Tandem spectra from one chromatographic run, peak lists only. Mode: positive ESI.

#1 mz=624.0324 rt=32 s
DOMINANT (>50%): 622.028
MINOR (<15%): 624.031 / 558.016 / 541.005 / 540.004 / 477.988 / 475.992 / 455.986 / 415.970 / 413.976 / 393.969 / 351.959 / 331.953 / 289.943

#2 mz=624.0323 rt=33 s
DOMINANT (>50%): 622.029
MINOR (<15%): 624.031 / 558.014 / 541.007 / 540.004 / 477.988 / 475.992 / 455.986 / 415.971 / 413.976 / 393.970 / 351.958 / 331.953 / 289.942

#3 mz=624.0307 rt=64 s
DOMINANT (>50%): 622.029
MINOR (<15%): 624.031 / 558.014 / 541.007 / 540.005 / 477.987 / 475.992 / 455.985 / 415.971 / 413.974 / 393.969 / 351.959 / 331.953 / 290.927

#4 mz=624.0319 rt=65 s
DOMINANT (>50%): 622.029
MINOR (<15%): 624.032 / 558.015 / 541.007 / 540.005 / 477.987 / 475.991 / 455.986 / 415.970 / 413.976 / 393.970 / 351.958 / 331.952 / 269.936

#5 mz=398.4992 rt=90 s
DOMINANT (>50%): 115.959
INTERMEDIATE (15-50%): 353.960 / 349.962 / 331.959 / 295.982 / 269.939 / 229.920 / 176.986 / 113.963
MINOR (<15%): 395.967 / 360.762 / 355.946 / 354.954 / 337.218 / 329.950 / 326.985 / 316.980 / 305.978 / 247.936 / 241.083 / 225.014 / 208.965 / 169.957 / 168.000 / 164.867 / 159.003 / 127.997 / 97.041

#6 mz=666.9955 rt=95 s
DOMINANT (>50%): 622.027
INTERMEDIATE (15-50%): 623.026
MINOR (<15%): 624.023 / 620.788 / 602.073 / 541.019 / 540.008 / 520.172 / 502.904 / 485.691 / 482.411 / 477.994 / 470.122 / 462.973 / 451.801 / 412.182 / 411.977 / 385.849 / 357.251 / 352.981 / 351.964 / 318.830 / 301.148 / 280.101 / 240.022 / 230.130 / 194.975 / 176.939

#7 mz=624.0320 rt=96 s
DOMINANT (>50%): 622.029
MINOR (<15%): 624.033 / 558.015 / 541.006 / 540.004 / 477.987 / 475.991 / 457.982 / 455.985 / 415.971 / 413.975 / 393.969 / 351.959 / 331.952

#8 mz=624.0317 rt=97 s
DOMINANT (>50%): 622.028
MINOR (<15%): 624.031 / 558.015 / 541.006 / 540.004 / 477.987 / 475.993 / 455.984 / 415.969 / 413.975 / 393.968 / 351.958 / 331.953 / 289.942

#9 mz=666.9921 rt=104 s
DOMINANT (>50%): 622.029
INTERMEDIATE (15-50%): 539.999
MINOR (<15%): 623.024 / 622.124 / 549.745 / 547.808 / 541.231 / 540.727 / 502.690 / 495.775 / 492.082 / 480.776 / 477.990 / 474.026 / 465.745 / 458.042 / 418.799 / 413.960 / 406.392 / 374.847 / 370.859 / 356.786 / 269.971 / 251.234 / 230.019 / 222.974 / 222.132 / 133.091

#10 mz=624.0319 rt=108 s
DOMINANT (>50%): 622.029
MINOR (<15%): 624.032 / 558.015 / 541.007 / 540.005 / 477.988 / 475.994 / 455.987 / 415.972 / 413.976 / 393.969 / 351.960 / 331.952 / 289.942

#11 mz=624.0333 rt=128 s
DOMINANT (>50%): 622.028
MINOR (<15%): 624.032 / 558.013 / 541.007 / 540.005 / 477.987 / 475.993 / 457.983 / 455.986 / 415.970 / 413.976 / 393.970 / 351.960 / 331.952 / 289.943

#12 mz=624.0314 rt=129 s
DOMINANT (>50%): 622.028
MINOR (<15%): 624.031 / 558.016 / 541.008 / 540.004 / 477.987 / 475.993 / 457.983 / 455.987 / 415.970 / 413.976 / 395.964 / 393.969 / 353.955 / 351.958 / 331.954 / 291.938 / 289.942

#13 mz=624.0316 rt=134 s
DOMINANT (>50%): 622.029
MINOR (<15%): 624.032 / 558.015 / 541.006 / 540.004 / 477.987 / 475.993 / 457.980 / 455.985 / 415.971 / 413.974 / 393.969 / 351.958 / 331.951 / 329.956 / 291.938 / 289.942

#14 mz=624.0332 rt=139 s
DOMINANT (>50%): 622.029
MINOR (<15%): 624.032 / 558.016 / 541.006 / 540.004 / 477.988 / 475.992 / 457.980 / 455.987 / 415.972 / 413.975 / 393.970 / 331.953

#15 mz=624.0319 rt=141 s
DOMINANT (>50%): 622.029
MINOR (<15%): 624.033 / 558.016 / 541.007 / 540.005 / 477.988 / 475.993 / 455.986 / 415.972 / 413.975 / 393.969 / 353.955 / 351.961 / 331.953 / 311.948 / 289.943 / 269.936 / 125.992

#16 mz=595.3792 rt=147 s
DOMINANT (>50%): 595.380
MINOR (<15%): 592.352 / 569.433 / 526.963 / 511.855 / 509.271 / 441.071 / 385.143 / 360.166 / 340.200 / 330.995 / 320.231 / 292.087 / 290.086 / 285.144 / 269.935 / 264.871 / 258.105 / 251.114 / 247.027 / 235.148 / 200.026 / 187.793 / 161.122 / 155.098 / 152.007 / 120.066 / 111.042

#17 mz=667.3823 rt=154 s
DOMINANT (>50%): 667.387
INTERMEDIATE (15-50%): 622.013
MINOR (<15%): 665.436 / 665.085 / 623.013 / 618.402 / 482.906 / 467.330 / 437.273 / 414.731 / 403.177 / 393.956 / 391.891 / 342.200 / 273.171 / 257.241 / 229.136 / 202.112 / 198.052 / 189.013 / 177.110 / 175.122 / 172.928 / 169.083 / 167.053 / 158.079 / 144.074 / 65.905

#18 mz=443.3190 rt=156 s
DOMINANT (>50%): 443.321
MINOR (<15%): 418.707 / 398.283 / 381.685 / 373.714 / 370.015 / 360.159 / 358.088 / 353.779 / 343.160 / 340.340 / 334.794 / 311.932 / 301.799 / 291.912 / 287.925 / 285.045 / 276.856 / 276.073 / 254.800 / 254.119 / 231.051 / 217.156 / 162.050 / 161.006 / 159.977 / 148.015 / 146.907

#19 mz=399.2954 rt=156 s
DOMINANT (>50%): 399.295
INTERMEDIATE (15-50%): 117.956 / 115.960
MINOR (<15%): 385.323 / 373.953 / 335.882 / 312.927 / 310.869 / 296.963 / 293.875 / 288.919 / 282.781 / 274.928 / 271.940 / 247.925 / 229.915 / 209.008 / 199.021 / 178.973 / 154.019 / 148.953 / 146.954 / 134.971 / 131.972 / 126.961 / 125.093 / 123.997 / 100.954

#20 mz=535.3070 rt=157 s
DOMINANT (>50%): 535.307
INTERMEDIATE (15-50%): 533.315 / 296.285 / 292.957 / 283.801
MINOR (<15%): 533.379 / 505.099 / 502.783 / 464.224 / 354.162 / 353.024 / 322.334 / 269.950 / 260.142 / 255.139 / 246.964 / 243.115 / 232.118 / 223.107 / 219.085 / 205.030 / 192.781 / 190.994 / 189.005 / 188.915 / 184.882 / 159.012 / 133.096

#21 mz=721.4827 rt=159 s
DOMINANT (>50%): 721.484 / 719.502 / 199.090 / 177.107 / 141.159
INTERMEDIATE (15-50%): 667.740 / 615.305 / 612.383 / 474.216 / 445.285 / 387.226 / 345.172 / 331.200 / 317.177 / 273.088 / 271.216 / 261.092 / 247.073 / 199.201 / 178.107 / 164.113 / 162.045 / 156.096 / 139.024 / 133.079 / 124.075 / 118.093 / 117.091

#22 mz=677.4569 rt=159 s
DOMINANT (>50%): 677.460
INTERMEDIATE (15-50%): 675.956 / 675.475 / 352.243 / 351.239 / 177.104 / 133.081
MINOR (<15%): 675.209 / 673.443 / 623.344 / 461.271 / 459.281 / 345.180 / 336.165 / 316.229 / 305.235 / 301.210 / 287.240 / 285.189 / 281.155 / 219.155 / 182.068 / 175.061 / 166.085 / 162.042 / 157.150 / 147.099 / 129.091

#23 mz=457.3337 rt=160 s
DOMINANT (>50%): 457.333
MINOR (<15%): 455.369 / 449.968 / 427.458 / 421.839 / 411.291 / 392.206 / 355.189 / 346.924 / 344.050 / 337.149 / 336.176 / 327.216 / 321.233 / 310.302 / 296.911 / 251.910 / 222.039 / 212.230 / 206.881 / 202.019 / 185.138 / 185.002 / 175.145 / 175.006 / 141.960 / 139.104 / 139.073

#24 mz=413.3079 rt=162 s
DOMINANT (>50%): 413.308
INTERMEDIATE (15-50%): 116.049
MINOR (<15%): 410.452 / 410.424 / 391.790 / 388.120 / 345.152 / 337.163 / 327.226 / 301.131 / 293.110 / 262.010 / 239.958 / 229.032 / 227.201 / 221.160 / 220.983 / 197.137 / 197.062 / 195.044 / 185.011 / 176.967 / 173.130 / 172.108 / 171.955 / 168.055 / 114.949 / 108.082

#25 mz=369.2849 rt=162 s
DOMINANT (>50%): 369.284
MINOR (<15%): 327.184 / 326.209 / 269.789 / 245.216 / 211.033 / 210.998 / 199.051 / 194.941 / 190.003 / 189.000 / 188.982 / 187.020 / 184.984 / 183.045 / 175.147 / 175.006 / 171.011 / 169.036 / 158.992 / 155.009 / 147.114 / 133.045 / 132.109 / 131.967 / 128.977 / 124.078 / 118.973

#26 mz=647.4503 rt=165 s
DOMINANT (>50%): 647.449
MINOR (<15%): 645.456 / 645.066 / 644.491 / 644.097 / 643.941 / 547.944 / 496.317 / 415.141 / 411.302 / 403.217 / 390.257 / 315.174 / 304.930 / 294.207 / 277.168 / 258.174 / 250.179 / 228.160 / 223.129 / 202.127 / 197.782 / 197.072 / 151.083 / 141.161 / 133.083 / 117.089 / 103.077

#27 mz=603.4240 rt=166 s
DOMINANT (>50%): 603.423
MINOR (<15%): 601.443 / 601.384 / 600.717 / 563.354 / 548.868 / 525.206 / 389.206 / 331.274 / 315.171 / 291.157 / 239.146 / 221.148 / 221.115 / 212.088 / 199.095 / 194.008 / 191.122 / 183.050 / 177.110 / 175.126 / 166.092 / 161.109 / 151.094 / 144.071 / 133.084 / 117.086 / 109.081

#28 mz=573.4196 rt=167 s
DOMINANT (>50%): 573.419
MINOR (<15%): 571.847 / 571.558 / 571.354 / 571.078 / 571.040 / 570.706 / 570.454 / 537.877 / 489.311 / 450.277 / 423.278 / 399.310 / 374.044 / 313.178 / 272.030 / 228.047 / 207.779 / 199.121 / 196.075 / 184.886 / 177.102 / 174.066 / 161.111 / 127.054 / 125.085 / 117.089 / 97.110

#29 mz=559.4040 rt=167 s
DOMINANT (>50%): 559.404
MINOR (<15%): 556.344 / 541.378 / 507.263 / 482.236 / 470.345 / 345.228 / 341.301 / 322.235 / 292.169 / 271.077 / 244.147 / 230.135 / 217.987 / 209.022 / 205.137 / 189.077 / 185.186 / 177.131 / 166.086 / 156.080 / 152.075 / 148.031 / 146.089 / 141.164 / 133.083 / 125.985 / 103.073

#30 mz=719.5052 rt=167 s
DOMINANT (>50%): 719.511
INTERMEDIATE (15-50%): 717.124
MINOR (<15%): 717.467 / 716.799 / 716.508 / 697.379 / 694.450 / 519.296 / 503.305 / 401.245 / 331.258 / 317.189 / 309.145 / 307.104 / 286.203 / 252.143 / 241.138 / 235.167 / 221.164 / 219.120 / 199.197 / 180.099 / 178.109 / 177.107 / 151.083 / 147.096 / 141.161 / 117.088

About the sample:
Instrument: maXis
Study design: Human gastrointestinal mucosal biopsies and stool were profiled by untargeted LC-MS metabolomics. Aqueous and organic extraction fractions were measured separately.
Method: aqueous extract, maXis
Run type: blank
Data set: Human dataset
